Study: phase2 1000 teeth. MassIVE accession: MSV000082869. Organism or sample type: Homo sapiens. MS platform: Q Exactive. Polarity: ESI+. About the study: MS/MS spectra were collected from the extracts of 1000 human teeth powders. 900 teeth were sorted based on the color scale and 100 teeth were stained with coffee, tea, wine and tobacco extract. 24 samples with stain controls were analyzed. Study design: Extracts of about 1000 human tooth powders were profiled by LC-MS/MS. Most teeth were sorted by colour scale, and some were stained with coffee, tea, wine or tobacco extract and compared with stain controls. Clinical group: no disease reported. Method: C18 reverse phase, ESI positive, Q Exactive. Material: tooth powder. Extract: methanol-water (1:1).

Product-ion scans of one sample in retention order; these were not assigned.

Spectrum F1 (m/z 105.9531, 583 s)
105.9535 <100>
82.9375 <14>
100.9484 <3>

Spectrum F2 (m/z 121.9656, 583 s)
94.0649 <100>
121.9658 <78>
103.9553 <13>
79.0178 <4>
80.9395 <3>

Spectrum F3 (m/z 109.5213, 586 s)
87.0039 <100>
77.9987 <11>
96.0091 <7>
86.0062 <5>
90.9475 <2>

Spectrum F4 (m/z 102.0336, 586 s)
79.0178 <100>
88.0230 <45>
91.0009 <4>
97.0282 <1>
85.0178 <1>

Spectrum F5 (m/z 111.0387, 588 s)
88.0040 <100>
97.0093 <48>
87.0039 <25>
79.0179 <7>
77.9987 <3>
99.0132 <3>
106.0146 <3>
90.9474 <2>
78.9983 <2>
94.0285 <2>
96.0091 <1>
98.9610 <1>
83.0603 <1>
108.9580 <1>

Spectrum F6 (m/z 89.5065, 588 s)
87.0039 <100>
77.9988 <8>

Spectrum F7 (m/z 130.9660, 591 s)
87.0039 <100>
113.9633 <67>
77.9987 <15>
96.0090 <5>
88.0039 <4>
99.0134 <3>
125.9605 <3>
107.9501 <2>
90.9474 <2>
114.9652 <2>
110.0197 <2>
97.0092 <1>
130.9661 <1>
89.9397 <1>

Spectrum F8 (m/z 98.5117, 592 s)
87.0039 <100>
90.9475 <20>
77.9988 <8>
96.0092 <8>
93.0038 <1>

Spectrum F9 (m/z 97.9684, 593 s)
87.0039 <100>
90.9475 <42>
86.0063 <12>
77.9988 <11>
96.0090 <10>
88.9523 <1>
